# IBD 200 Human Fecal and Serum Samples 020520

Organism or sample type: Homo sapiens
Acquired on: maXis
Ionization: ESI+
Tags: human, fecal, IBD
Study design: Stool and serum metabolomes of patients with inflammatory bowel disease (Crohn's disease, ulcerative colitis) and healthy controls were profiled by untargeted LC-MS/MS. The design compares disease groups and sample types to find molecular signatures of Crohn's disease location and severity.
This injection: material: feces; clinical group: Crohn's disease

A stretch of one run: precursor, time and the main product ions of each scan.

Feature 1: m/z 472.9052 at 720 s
strong (>30%): 200.952
medium (5-30%): 158.966 193.086 195.103 197.078 201.953 211.096 223.095 226.950 237.120 251.124 267.119 281.132 339.143 403.202 471.234 471.329

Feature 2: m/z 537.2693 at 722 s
strong (>30%): 200.954
medium (5-30%): 64.978 90.978 122.071 123.043 137.059 158.965 179.067 181.085 193.083 197.076 225.070 233.119 235.134 237.108 251.130 253.139 256.262 268.964 277.137 293.151 307.147 313.127 318.792 321.162 335.151 335.218 336.802 347.225 351.175 354.817 365.163 409.219 534.333 535.262 537.265

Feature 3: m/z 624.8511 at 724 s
strong (>30%): 622.028
medium (5-30%): 158.966 200.952 216.924 226.952 540.008 623.031
weak (<5%): 90.977 223.093 331.954 352.895 475.993 541.006 558.019 621.946

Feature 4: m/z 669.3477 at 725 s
strong (>30%): 158.964 226.951
medium (5-30%): 90.976 123.041 164.079 167.067 177.093 179.067 181.048 193.084 195.104 197.082 200.953 207.099 209.078 227.956 239.091 251.122 267.120 293.138 294.936 295.154 309.167 327.144 339.139 349.167 351.144 351.172 362.921 367.187

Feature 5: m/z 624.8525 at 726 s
strong (>30%): 622.029
medium (5-30%): 216.925 226.954 540.007 623.032
weak (<5%): 90.978 123.042 158.964 193.082 200.954 218.919 558.011

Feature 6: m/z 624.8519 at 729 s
strong (>30%): 622.029
medium (5-30%): 158.965 216.924 226.952 540.007 623.031
weak (<5%): 137.057 179.067 197.077 200.952 237.108 413.982 415.966 477.986 541.008 558.008

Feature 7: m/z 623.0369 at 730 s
strong (>30%): 158.963 216.923 226.950 477.994 540.007 623.036
medium (5-30%): 64.977 90.978 103.016 119.090 121.061 123.042 177.089 179.064 191.115 193.085 197.075 200.953 207.097 277.144 311.950 331.948 350.166 352.899 413.970 415.972 437.214 455.995 475.991 518.004 555.270 558.009 619.454 620.434 621.299 621.349

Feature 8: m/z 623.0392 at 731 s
strong (>30%): 226.952 540.005 623.031
medium (5-30%): 80.948 90.976 123.044 137.056 158.964 179.066 181.086 200.952 216.924 223.094 237.111 253.103 277.141 279.159 283.116 291.935 295.151 311.946 331.949 335.188 347.187 352.893 363.177 393.967 413.979 415.967 455.984 457.984 475.995 477.997 479.000 541.023 558.013

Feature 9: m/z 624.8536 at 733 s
strong (>30%): 622.030
medium (5-30%): 216.923 226.952 477.992 539.998 623.038
weak (<5%): 158.963 200.953 237.114 393.967 455.991 475.995 558.020

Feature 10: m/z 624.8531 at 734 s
strong (>30%): 622.029
medium (5-30%): 216.922 226.950 477.989 540.005 623.029
weak (<5%): 158.964 193.082 200.950 415.973 455.990 541.011 558.024

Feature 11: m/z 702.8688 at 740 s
strong (>30%): 226.951
medium (5-30%): 158.964 200.953 294.943 362.927 430.909 700.631
weak (<5%): 103.014 123.042 137.058 165.086 181.086 197.082 209.117 210.116 211.093 217.082 221.081 227.952 228.950 230.986 237.109 239.087 253.109 267.118 311.145 323.152 333.171 367.198 378.920 494.260 504.184 504.283 633.018 699.622

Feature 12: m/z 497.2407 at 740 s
strong (>30%): 90.977 158.964 226.952
medium (5-30%): 83.063 121.068 123.042 179.105 195.100 209.082 237.108 249.146 295.095 295.148 494.286 494.476 495.249
weak (<5%): 181.080 267.113 367.176 427.183

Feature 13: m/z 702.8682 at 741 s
strong (>30%): 226.952
medium (5-30%): 90.977 158.964 294.938 362.925 430.914
weak (<5%): 123.041 137.058 181.086 195.103 200.956 235.133 251.087 265.149 298.975 307.155 336.933 339.181 345.162 513.273 699.593 700.632

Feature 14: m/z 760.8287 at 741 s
strong (>30%): 216.923 226.952
medium (5-30%): 123.043 137.059 158.967 179.107 195.101 197.078 200.952 237.109 253.114 294.945 297.132 336.925 352.895 353.903 354.891 362.928 420.891 422.884 430.916 758.673
weak (<5%): 191.074 219.061 267.123 279.163 284.909 301.031 325.158 369.192 385.198 389.223 453.202 473.220 488.872

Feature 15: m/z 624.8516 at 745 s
strong (>30%): 622.029
medium (5-30%): 158.963 216.925 226.953 540.005 623.032
weak (<5%): 123.041 137.057 200.951 218.920 237.110 325.164 351.964 393.973 413.976 475.992 477.993 541.008 558.010

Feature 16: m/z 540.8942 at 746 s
strong (>30%): 200.952
medium (5-30%): 64.978 83.059 90.979 102.093 121.061 123.042 124.047 132.988 153.054 158.962 163.071 181.087 195.097 197.080 207.095 209.078 221.115 221.147 235.131 237.108 238.113 253.106 256.262 263.119 277.102 279.157 293.132 311.294 312.295 336.929 339.190 411.236 435.232 538.288 539.279

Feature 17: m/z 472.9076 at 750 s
strong (>30%): 200.952
medium (5-30%): 123.042 132.986 137.054 158.966 193.083 251.122 253.106 283.117 336.926 365.193 471.314
weak (<5%): 197.080 207.097 347.253 431.374

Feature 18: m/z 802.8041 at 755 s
strong (>30%): 226.953
medium (5-30%): 90.977 123.041 137.057 158.964 164.079 195.105 200.953 211.098 221.121 227.954 273.112 294.943 362.927 371.153 394.884 410.862 760.836
weak (<5%): 253.144 309.133 323.148 347.151 598.853

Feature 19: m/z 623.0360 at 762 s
strong (>30%): 158.965 216.924 226.952 540.010 623.031
medium (5-30%): 90.979 123.041 137.056 177.086 193.088 195.099 200.950 211.098 218.920 221.117 237.112 249.131 253.109 281.138 295.110 295.151 323.150 337.171 393.188 393.974 394.969 395.971 413.979 455.993 477.993 541.015 558.021 621.416

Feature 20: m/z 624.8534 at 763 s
strong (>30%): 622.029
medium (5-30%): 90.977 158.964 216.922 226.952 540.008 623.030
weak (<5%): 200.952 218.919 265.111 455.994 475.998 477.988 558.017

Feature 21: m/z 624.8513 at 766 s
strong (>30%): 622.028
medium (5-30%): 123.041 158.966 200.951 216.922 226.952 477.987 540.005 623.032
weak (<5%): 90.976 137.057 179.066 181.083 197.077 219.140 237.113 267.121 393.972 413.975 455.989 558.008 621.933

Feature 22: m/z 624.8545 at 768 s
strong (>30%): 622.030
medium (5-30%): 158.962 200.952 226.954 540.008 623.031
weak (<5%): 107.967 123.043 216.927 393.980 413.978 477.991 558.017

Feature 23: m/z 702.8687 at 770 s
strong (>30%): 226.952
medium (5-30%): 158.966 200.949 362.928 430.917
weak (<5%): 90.979 103.014 123.042 151.074 181.083 193.085 195.062 223.099 227.954 228.955 293.178 294.935 307.151 336.930 351.185 363.939 385.187 385.222 487.357 645.560 699.647 700.573

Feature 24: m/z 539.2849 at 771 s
strong (>30%): 200.952
medium (5-30%): 64.978 90.976 123.041 123.080 132.992 137.058 158.967 164.079 179.069 181.085 209.078 210.081 226.952 238.110 251.131 253.141 284.297 293.134 295.152 311.142 311.295 321.128 336.806 336.931 343.266 351.181 353.157 537.251 539.281
weak (<5%): 166.062 193.085 235.136 278.150 365.274

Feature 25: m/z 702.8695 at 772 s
strong (>30%): 226.952
medium (5-30%): 90.977 158.964 294.938 362.927 430.914
weak (<5%): 123.042 195.093 197.084 200.953 209.076 216.929 223.092 227.953 237.110 281.132 283.118 359.194 699.368 699.609 700.620 701.328

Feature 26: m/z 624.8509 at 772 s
strong (>30%): 622.029
medium (5-30%): 158.965 200.953 216.922 226.952 477.997 540.006 623.035
weak (<5%): 90.978 123.041 218.917 238.116 295.149 323.146 395.965 413.973 475.996 558.017

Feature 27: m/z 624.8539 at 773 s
strong (>30%): 622.029
medium (5-30%): 200.952 216.927 226.950 540.007 623.034
weak (<5%): 90.976 123.042 158.966 237.116 415.970 455.982 475.997 477.987 540.999 558.020

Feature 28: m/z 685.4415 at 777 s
strong (>30%): 685.434
medium (5-30%): 90.977 209.079 216.923 226.953 253.107 683.634
weak (<5%): 123.043 139.037 151.077 158.966 163.076 165.049 165.087 169.048 195.100 208.892 218.918 225.074 235.131 237.113 271.116 295.145 298.973 309.169 311.146 336.925 368.891 383.199 411.062 425.214 475.231 629.538 683.331

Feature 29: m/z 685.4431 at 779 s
strong (>30%): 685.436
medium (5-30%): 158.963 216.925 226.951
weak (<5%): 83.062 123.041 124.049 165.048 175.033 211.095 218.917 237.107 252.133 255.132 291.156 295.150 301.072 309.130 336.922 342.871 343.221 411.878 425.210 683.369 683.626

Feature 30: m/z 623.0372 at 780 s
strong (>30%): 158.965 200.953 216.924 226.952 477.990 540.006 623.030
medium (5-30%): 90.976 103.013 121.063 123.041 137.059 164.081 165.051 181.085 209.077 219.097 221.077 221.119 235.128 253.109 277.142 279.119 309.133 331.960 351.962 352.899 367.173 393.969 413.978 419.201 420.884 455.992 541.016 558.017 620.434

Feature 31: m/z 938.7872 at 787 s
strong (>30%): 226.953
medium (5-30%): 158.965 200.952 237.069 336.938 362.926 363.924 378.911 394.888 396.885 404.944 430.917 446.902 472.904 474.907 498.907 514.903 530.861 566.893 582.872 598.857 666.828 702.869 734.812
weak (<5%): 431.925 458.843 802.799

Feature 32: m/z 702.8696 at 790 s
strong (>30%): 226.953
medium (5-30%): 90.977 158.964 294.939 362.925 430.913
weak (<5%): 227.957

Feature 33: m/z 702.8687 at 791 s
strong (>30%): 226.952
medium (5-30%): 90.978 158.964 294.939 362.927 430.912
weak (<5%): 227.954 363.933

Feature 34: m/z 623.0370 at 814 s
strong (>30%): 477.988 540.006 623.033
medium (5-30%): 289.943 351.959 393.970 413.976 415.972 455.989 475.997 541.009 558.018
weak (<5%): 331.955 457.981 478.990
